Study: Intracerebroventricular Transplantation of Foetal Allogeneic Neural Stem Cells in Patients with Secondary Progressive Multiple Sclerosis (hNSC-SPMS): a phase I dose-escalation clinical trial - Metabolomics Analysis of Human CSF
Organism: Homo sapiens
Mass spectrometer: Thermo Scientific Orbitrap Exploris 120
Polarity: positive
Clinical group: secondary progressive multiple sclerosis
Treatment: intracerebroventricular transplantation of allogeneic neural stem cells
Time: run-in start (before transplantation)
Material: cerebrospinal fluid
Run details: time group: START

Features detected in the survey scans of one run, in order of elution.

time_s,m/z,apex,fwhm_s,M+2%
152,847.1120,4.5e4,3,-
152,610.1844,4.1e4,3,-
152,728.1397,3.9e4,2,-
152,783.1867,1.2e5,4,-
152,551.3559,1.0e5,2,-
152,158.0964,8.8e4,5,-
152,145.9792,5.7e4,3,-
152,432.9181,3.9e4,4,-
153,629.1957,9.8e4,3,-
153,556.8603,7.8e4,3,-
153,422.8821,5.8e4,4,-
153,150.1278,5.2e4,4,-
153,567.8923,4.9e4,3,-
153,354.8947,4.6e4,3,-
153,635.8802,4.6e4,3,-
153,561.1109,5.4e5,2,-
153,113.0711,5.1e5,1,-
153,857.1860,3.3e5,3,-
153,83.0605,3.1e5,1,-
153,285.2424,3.1e5,1,-
153,507.3295,1.4e5,2,-
153,563.1077,1.4e5,2,-
153,621.0777,9.6e4,3,-
153,651.1251,9.4e4,2,-
153,404.2362,8.2e4,4,-
153,331.2843,7.9e4,4,-
153,930.2260,5.6e4,4,-
153,521.1183,5.2e4,2,-
153,313.2737,5.2e4,4,-
153,701.1380,4.8e4,2,-
153,329.1595,4.5e4,3,-
153,623.0572,4.3e5,1,25
153,303.2530,4.1e5,1,-
153,618.1017,3.8e5,1,32
153,124.0870,2.8e5,1,-
153,691.0446,2.5e5,1,33
153,463.3032,2.3e5,2,-
153,628.1952,1.9e5,4,-
153,395.2769,1.8e5,4,-
153,635.1478,1.6e5,4,11
153,87.0918,1.6e5,1,-
153,593.1581,1.4e5,3,33
153,860.1845,1.1e5,3,24
153,713.0264,1.1e5,1,-
153,852.2306,9.6e4,3,-
153,101.0711,8.7e4,1,-
153,853.2313,8.5e4,3,-
153,645.0387,8.3e4,1,-
153,630.1922,7.4e4,3,-
153,781.0141,7.1e4,1,-
153,917.1525,5.4e4,2,56
153,934.2031,5.3e4,2,-
153,778.2312,4.8e4,4,-
153,912.1975,4.3e4,3,73
153,458.3476,3.8e4,1,-
153,547.3821,3.8e4,2,-
153,101.1075,3.6e4,2,-
153,556.1555,3.6e4,2,-
154,419.2769,2.8e5,2,-
154,932.2036,8.9e4,3,-
154,438.1969,4.5e4,3,-
154,375.2506,2.0e5,2,-
154,493.0428,1.3e5,1,-
154,363.2506,1.3e5,1,-
154,523.1826,6.1e4,2,-
154,373.2948,4.6e4,2,-
154,555.1761,4.0e4,3,-
154,539.0481,1.8e5,1,-
154,637.1092,1.5e5,1,-
154,688.1622,6.0e4,1,-
154,632.1537,5.6e4,1,-
154,459.3295,8.0e4,1,-
154,694.1187,4.9e4,2,-
155,415.3033,3.7e5,1,-
155,112.0182,9.4e4,7,-
155,322.0777,6.9e5,2,-
155,241.0743,6.8e5,2,-
155,355.0701,6.8e5,2,-
155,543.0721,6.4e5,1,-
155,168.0550,5.2e5,2,-
155,545.0683,4.1e5,1,-
155,73.0465,3.8e5,1,-
155,135.0030,3.7e5,2,-
155,621.0886,3.3e5,1,-
155,150.0444,3.0e5,2,-
155,300.0612,2.2e5,2,-
155,375.0953,1.9e5,1,-
155,121.4030,1.6e5,1,-
155,284.3312,1.3e5,9,-
155,282.0508,1.2e5,2,-
155,242.0738,1.1e5,2,-
155,382.0446,1.0e5,2,-
156,508.1891,6.3e5,2,27
156,713.1072,5.3e5,1,24
156,484.1506,4.8e5,2,-
156,177.0397,3.6e5,1,-
156,191.0710,3.1e5,2,-
156,608.8773,2.9e5,10,-
156,207.0328,2.8e5,1,-
156,283.0482,2.8e5,1,-
156,338.1091,2.4e5,1,-
156,517.0503,2.3e5,2,-
156,264.0901,2.3e5,2,-
156,301.0585,2.2e5,2,-
156,147.0663,2.0e5,2,-
156,225.0429,2.0e5,2,-
156,174.0401,2.0e5,2,-
156,147.0642,1.8e5,2,-
156,469.0833,1.7e5,2,-
156,499.9043,1.6e5,2,-
156,676.8639,1.6e5,2,-
156,359.0282,1.5e5,2,-
156,357.0672,1.5e5,2,-
156,356.0691,1.4e5,2,-
156,226.0602,1.4e5,2,-
156,217.1046,1.3e5,3,-
156,624.8481,1.2e5,2,-
156,324.0743,1.2e5,1,-
156,364.9307,7.9e4,3,-
156,327.2506,6.6e5,2,-
156,702.8640,4.3e5,8,-
156,130.1591,1.3e5,13,-
156,323.0771,9.2e4,2,-
156,437.1938,4.7e5,1,-
156,931.2035,3.9e5,2,63
156,140.0682,3.3e5,2,-
156,632.1537,2.7e5,1,-
156,220.1163,1.1e5,1,-
156,395.2768,1.0e5,1,-
156,744.8521,9.9e4,3,-
156,105.0425,8.7e4,15,-
156,422.8821,6.4e4,2,-
157,303.2529,3.4e5,1,-
157,285.2426,3.0e5,1,-
157,838.8387,2.5e5,4,-
157,425.3238,1.8e5,1,-
157,325.2350,1.5e5,1,-
157,693.4764,1.2e5,2,-
157,633.3475,9.5e4,2,-
157,113.0711,6.9e5,1,-
157,561.1110,5.4e5,2,22
157,99.0555,4.8e5,5,-
157,770.8515,3.3e5,4,-
157,283.2244,2.1e5,1,-
157,123.0792,1.9e5,4,-
157,906.8257,1.4e5,4,-
157,103.9556,1.3e5,3,-
157,556.1558,1.0e5,2,-
157,125.0710,8.2e4,1,-
157,930.2265,7.9e4,2,-
157,184.9855,7.3e4,3,-
157,777.2336,7.0e4,4,-
157,929.2253,6.9e4,2,-
157,703.8676,6.7e4,3,-
157,926.2490,6.4e4,3,-
157,337.0751,4.9e4,2,-
157,523.1823,4.8e4,1,-
157,431.0678,4.6e4,2,-
157,928.2489,4.4e4,2,-
157,270.2792,5.3e5,1,-
157,121.9663,3.1e5,5,-
157,123.9645,1.8e5,5,-
157,147.9837,1.4e5,5,-
157,174.1277,1.4e5,12,-
157,88.1122,9.0e4,11,-
157,105.9537,7.8e4,5,-
157,873.1599,7.3e4,3,70
157,879.1678,6.7e4,3,-
157,880.8266,5.1e4,2,-
157,113.9638,4.9e4,5,-
157,545.0797,4.5e5,1,21
157,781.1882,3.0e5,5,59
157,649.4504,2.1e5,2,-
157,163.0978,1.3e5,4,-
157,413.0904,1.3e5,11,-
157,540.1243,1.2e5,1,-
157,311.2193,1.2e5,1,-
157,688.5210,9.1e4,2,-
157,341.2663,8.9e4,2,-
157,712.1650,8.7e4,5,-
157,424.2719,7.9e4,1,-
157,96.0684,7.1e4,4,-
157,424.3116,6.8e4,3,-
157,668.1771,6.1e4,3,-
157,513.1079,5.4e4,3,-
157,591.6350,5.3e4,1,-
157,82.0527,4.5e4,2,-
157,523.0978,4.4e4,2,-
157,645.4980,3.9e4,2,-
157,726.1415,3.7e4,4,-
158,679.4182,3.2e5,1,-
158,69.0446,1.2e5,13,-
158,629.0990,7.6e4,3,-
158,311.1265,7.5e4,1,-
158,711.1282,6.3e5,1,39
158,613.1480,3.9e5,1,32
158,657.1118,2.3e5,1,-
158,651.1040,1.8e5,1,-
158,658.2056,1.8e5,1,-
158,447.1007,1.8e5,1,19
